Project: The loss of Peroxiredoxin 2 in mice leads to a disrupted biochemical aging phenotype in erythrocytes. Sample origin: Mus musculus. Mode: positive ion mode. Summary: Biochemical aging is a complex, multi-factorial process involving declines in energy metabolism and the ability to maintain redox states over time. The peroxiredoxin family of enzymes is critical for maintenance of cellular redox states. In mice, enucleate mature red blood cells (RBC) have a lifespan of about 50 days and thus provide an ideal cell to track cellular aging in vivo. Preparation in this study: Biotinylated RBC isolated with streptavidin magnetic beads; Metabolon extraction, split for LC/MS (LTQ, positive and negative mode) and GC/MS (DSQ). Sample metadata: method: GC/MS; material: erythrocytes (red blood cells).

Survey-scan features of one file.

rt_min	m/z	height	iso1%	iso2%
16.40	253.1	8.6e4	-	-
16.40	222.2	6.6e4	-	-
16.41	78.1	7.1e4	-	-
16.41	267.1	2.3e5	-	-
16.41	132.2	9.7e4	-	-
16.41	251.1	9.0e4	-	-
16.41	210.4	8.0e4	-	-
16.42	430.1	1.2e5	-	-
16.42	223.3	8.0e4	-	-
16.42	121.1	7.0e4	-	-
16.42	134.2	6.7e4	-	-
16.42	357.2	8.7e4	-	-
16.42	103.0	7.5e4	-	-
16.42	293.1	6.6e4	-	-
16.43	146.4	1.5e5	-	-
16.43	149.1	1.1e5	-	-
16.43	97.3	8.1e4	-	-
16.44	220.9	1.6e5	-	-
16.44	148.2	1.1e5	-	-
16.44	204.5	8.4e4	-	-
16.44	93.0	6.8e4	-	-
16.45	356.0	8.8e4	-	-
16.46	250.0	8.1e4	-	-
16.46	431.2	6.9e4	-	-
16.46	489.2	6.8e4	-	-
16.47	266.3	9.4e4	-	-
16.47	325.9	8.5e4	-	-
16.47	329.0	6.6e4	-	-
16.48	163.1	7.1e4	-	-
16.48	429.1	1.9e5	-	-
16.49	205.3	1.9e5	-	-
16.49	264.7	9.4e4	-	-
16.49	313.3	8.2e4	-	-
16.49	401.2	7.7e4	-	-
16.50	95.1	7.8e4	-	-
16.50	248.8	7.4e4	-	-
16.50	78.0	7.2e4	-	-
16.50	190.4	2.1e5	-	-
16.50	135.3	8.9e4	-	-
16.50	59.3	6.5e4	-	-
16.51	146.0	9.4e4	-	-
16.51	326.0	1.2e5	-	-
16.51	129.0	6.9e4	-	-
16.52	117.1	7.8e4	-	-
16.52	222.2	7.1e4	-	-
16.52	356.2	7.0e4	-	-
16.52	339.7	7.0e4	-	-
16.53	96.8	9.1e4	-	-
16.53	251.5	7.4e4	-	-
16.54	189.2	7.6e4	-	-
16.55	72.2	2.7e5	-	-
16.55	239.0	7.7e4	-	-
16.56	430.2	9.8e4	-	-
16.56	279.8	6.7e4	-	-
16.57	415.1	1.3e5	-	-
16.57	295.1	6.9e4	-	-
16.58	401.2	8.4e4	-	-
16.58	134.2	7.4e4	-	-
16.58	340.3	1.1e5	-	-
16.59	327.0	1.9e5	-	-
16.59	326.2	1.2e5	-	-
16.59	428.8	1.1e5	-	-
16.59	102.9	8.2e4	-	-
16.59	72.5	3.0e5	-	-
16.60	96.9	8.8e4	-	-
16.60	325.4	1.3e5	-	-
16.60	146.1	1.0e5	-	-
16.60	163.1	8.2e4	-	-
16.61	325.0	2.0e5	-	-
16.61	195.1	6.5e4	-	-
16.62	204.9	1.4e5	-	-
16.62	81.1	8.0e4	-	-
16.62	179.0	7.2e4	-	-
16.62	131.0	6.8e4	-	-
16.62	342.0	1.9e5	-	-
16.62	132.4	9.4e4	-	-
16.63	192.1	1.5e5	-	-
16.63	204.2	1.2e5	-	-
16.64	149.1	9.0e4	17	-
16.64	268.1	6.7e4	-	-
16.65	204.7	9.2e4	-	-
16.65	251.1	7.7e4	-	-
16.65	269.2	6.5e4	-	-
16.65	163.0	7.1e4	-	-
16.66	145.9	7.4e4	-	-
16.66	354.9	1.5e5	-	-
16.66	253.1	1.1e5	-	-
16.67	77.1	9.6e4	-	-
16.67	295.2	6.9e4	-	-
16.67	135.1	1.2e5	-	-
16.67	116.9	8.2e4	-	-
16.67	204.2	8.1e4	-	-
16.67	489.4	8.4e4	-	-
16.68	149.0	8.9e4	-	-
16.68	343.4	7.8e4	-	-
16.69	194.1	6.6e4	-	-
16.70	72.4	2.1e5	-	-
16.70	210.1	6.7e4	-	-
16.70	190.3	9.6e4	-	-
16.70	280.1	1.8e5	-	-
